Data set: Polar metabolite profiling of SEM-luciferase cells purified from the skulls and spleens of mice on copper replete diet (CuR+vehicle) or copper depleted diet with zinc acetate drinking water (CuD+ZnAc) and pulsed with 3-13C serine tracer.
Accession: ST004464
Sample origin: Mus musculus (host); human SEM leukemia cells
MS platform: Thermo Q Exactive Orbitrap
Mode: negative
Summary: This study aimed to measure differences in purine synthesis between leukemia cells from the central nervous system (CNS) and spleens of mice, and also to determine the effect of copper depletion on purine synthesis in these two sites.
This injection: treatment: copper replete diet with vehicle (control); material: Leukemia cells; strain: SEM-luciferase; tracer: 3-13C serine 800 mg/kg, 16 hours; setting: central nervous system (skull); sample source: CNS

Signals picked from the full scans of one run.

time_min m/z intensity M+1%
13.63 241.218 1.5e5 -
13.65 358.020 4.5e5 -
13.65 440.011 3.4e5 -
13.65 707.082 1.9e5 -
13.65 209.010 1.8e5 -
13.67 80.965 1.8e6 -
13.67 245.031 3.1e5 -
13.67 479.070 2.7e5 -
13.67 516.949 1.6e5 -
13.67 153.991 1.6e5 -
13.69 197.010 3.1e5 -
13.69 273.062 1.4e5 -
13.73 112.988 5.8e5 -
13.73 364.028 4.7e5 -
13.73 205.036 1.9e5 -
13.74 88.988 1.2e6 -
13.74 435.080 5.2e5 -
13.74 197.978 2.6e5 -
13.74 203.057 2.4e5 -
13.76 173.046 2.8e5 -
13.76 386.010 1.4e5 -
13.78 101.025 4.1e6 -
13.78 111.009 2.5e6 -
13.80 123.999 2.6e6 -
13.80 105.020 1.4e6 -
13.80 153.113 2.8e5 -
13.80 175.016 1.8e5 -
13.82 112.988 5.9e5 -
13.82 185.091 2.3e5 -
13.82 238.978 1.7e5 -
13.84 197.996 2.3e5 -
13.86 189.041 2.6e5 -
13.90 127.004 1.7e6 -
13.90 226.997 4.1e5 -
13.90 331.032 3.3e5 -
13.90 228.994 1.6e5 -
13.92 259.010 2.8e5 -
13.92 170.996 2.1e5 -
13.92 313.187 2.0e5 -
13.92 288.951 1.8e5 -
13.92 175.033 1.7e5 -
13.92 154.063 1.4e5 -
13.94 96.970 2.4e6 -
13.94 125.901 2.8e5 -
13.98 273.026 3.5e5 -
14.00 101.025 4.1e6 -
14.00 89.025 1.1e6 -
14.00 112.988 5.4e5 -
14.00 175.017 2.0e5 -
14.00 396.972 1.4e5 -
14.02 80.965 1.8e6 -
14.02 155.000 9.8e5 -
14.02 124.008 1.7e5 -
14.04 285.026 2.5e5 -
14.06 197.979 2.3e5 -
14.06 210.992 1.5e5 -
14.07 96.970 2.6e6 -
14.07 112.988 5.6e5 -
14.11 333.048 4.6e5 16
14.11 125.900 3.0e5 -
14.11 126.056 2.9e5 -
14.11 349.043 1.8e5 -
14.13 129.020 4.3e6 -
14.17 175.033 1.6e5 -
14.17 315.037 1.3e5 -
14.23 431.049 1.6e5 -
14.27 123.999 2.6e6 -
14.27 442.934 5.4e5 17
14.27 112.988 5.2e5 -
14.27 132.086 1.8e5 -
14.29 135.030 4.6e6 -
14.29 195.087 1.0e6 -
14.29 235.079 2.5e5 -
14.29 293.054 1.5e5 -
14.31 183.113 1.9e6 -
14.31 369.200 3.6e5 -
14.31 178.060 3.5e5 -
14.31 156.078 3.4e5 -
14.31 138.094 2.9e5 -
14.31 347.217 1.5e5 -
14.33 131.083 3.2e6 -
14.33 252.487 4.4e5 -
14.33 174.102 2.8e5 -
14.33 197.978 2.4e5 -
14.35 210.973 2.8e5 -
14.35 153.991 1.4e5 -
14.37 505.979 6.9e5 22
14.39 106.996 4.2e6 -
14.40 135.030 4.6e6 -
14.40 80.965 1.7e6 -
14.40 116.929 1.7e6 -
14.40 134.895 5.9e5 -
14.40 117.929 2.3e5 -
14.40 274.951 2.1e5 -
14.42 196.977 5.1e5 -
14.42 195.906 3.5e5 -
14.42 293.064 1.4e5 -
14.44 125.900 1.9e5 -
14.48 254.982 7.8e5 -
14.52 112.988 5.4e5 -
14.54 277.057 2.7e5 -
14.54 259.047 2.4e5 -
14.54 304.062 2.4e5 -
14.58 519.051 9.4e5 23
14.58 112.938 4.8e5 -
14.58 313.908 1.7e5 -
14.58 309.917 1.5e5 -
14.60 116.929 1.8e6 -
14.60 325.912 5.5e5 -
14.60 136.892 1.7e5 -
14.62 208.986 1.5e5 -
14.64 125.900 2.3e5 -
14.66 313.879 1.7e5 -
14.68 185.987 6.0e5 -
14.68 187.121 4.3e5 -
14.68 426.956 2.2e5 -
14.68 311.881 1.9e5 -
14.70 106.996 4.0e6 -
14.70 129.020 4.0e6 -
14.70 229.977 1.6e6 9
14.72 116.929 1.6e6 -
14.72 254.016 5.1e5 -
14.72 449.107 1.7e5 -
14.75 197.997 1.8e5 -
14.81 96.970 2.1e6 -
14.81 116.929 1.6e6 -
14.83 129.020 4.1e6 -
14.83 80.965 1.7e6 -
14.83 175.033 1.5e5 -
14.83 154.004 1.4e5 -
14.85 125.901 2.4e5 -
14.85 505.990 1.8e5 -
14.89 127.004 1.3e6 -
14.89 112.988 4.9e5 -
14.89 373.043 2.6e5 -
14.91 135.030 4.6e6 -
14.91 297.884 3.1e5 -
14.91 236.006 1.9e5 -
15.01 295.886 3.5e5 -
15.03 106.996 3.9e6 -
15.05 254.982 2.5e6 8
15.05 111.009 2.0e6 -
15.05 197.984 3.8e5 -
15.09 127.004 1.3e6 -
15.09 153.991 1.4e5 -
15.13 96.970 2.0e6 -
15.15 112.988 4.6e5 -
15.15 125.900 1.5e5 -
15.17 197.996 1.6e5 -
15.22 197.997 1.5e5 -
15.24 135.030 4.3e6 -
15.24 129.020 3.8e6 -
15.24 427.960 2.0e5 -
15.24 379.993 1.8e5 -
15.26 125.901 1.8e5 -
15.28 155.000 9.4e5 -
15.30 378.990 8.8e5 -
15.30 183.972 3.1e5 -
15.30 211.967 1.6e5 -
15.32 167.994 1.5e5 -
15.32 411.006 1.5e5 -
15.34 410.984 7.9e5 -
15.36 322.981 1.0e6 13
15.36 410.990 7.6e5 18
15.36 822.932 2.4e5 -
15.36 319.971 2.2e5 -
15.36 511.888 1.6e5 -
15.38 129.020 3.2e6 -
15.38 366.971 9.0e5 17
15.38 292.983 2.4e5 -
15.38 102.742 2.0e5 -
15.38 454.925 1.7e5 -
15.40 135.030 4.3e6 -
15.40 123.999 2.1e6 -
15.40 167.976 6.4e5 -
15.40 168.984 5.9e5 -
15.40 212.974 5.8e5 -
15.40 432.943 5.0e5 18
15.40 197.978 1.9e5 -
15.40 105.976 1.8e5 -
15.40 414.952 1.7e5 -
15.40 197.997 1.5e5 -
15.42 114.056 1.0e6 7
15.42 510.887 7.1e5 -
15.42 112.988 5.2e5 -
15.42 204.977 2.2e5 -
15.42 275.980 1.9e5 -
15.42 410.740 1.4e5 -
15.44 426.956 1.3e6 -
15.52 129.020 3.6e6 -
15.52 88.988 8.8e5 -
15.52 197.980 1.7e5 -
15.52 229.000 1.5e5 -
15.54 116.929 9.9e5 -
15.54 245.954 2.5e5 -
15.58 134.048 2.4e6 -
15.60 444.949 4.6e5 -
15.60 335.009 1.9e5 -
15.60 197.978 1.8e5 -
15.62 127.004 1.2e6 -
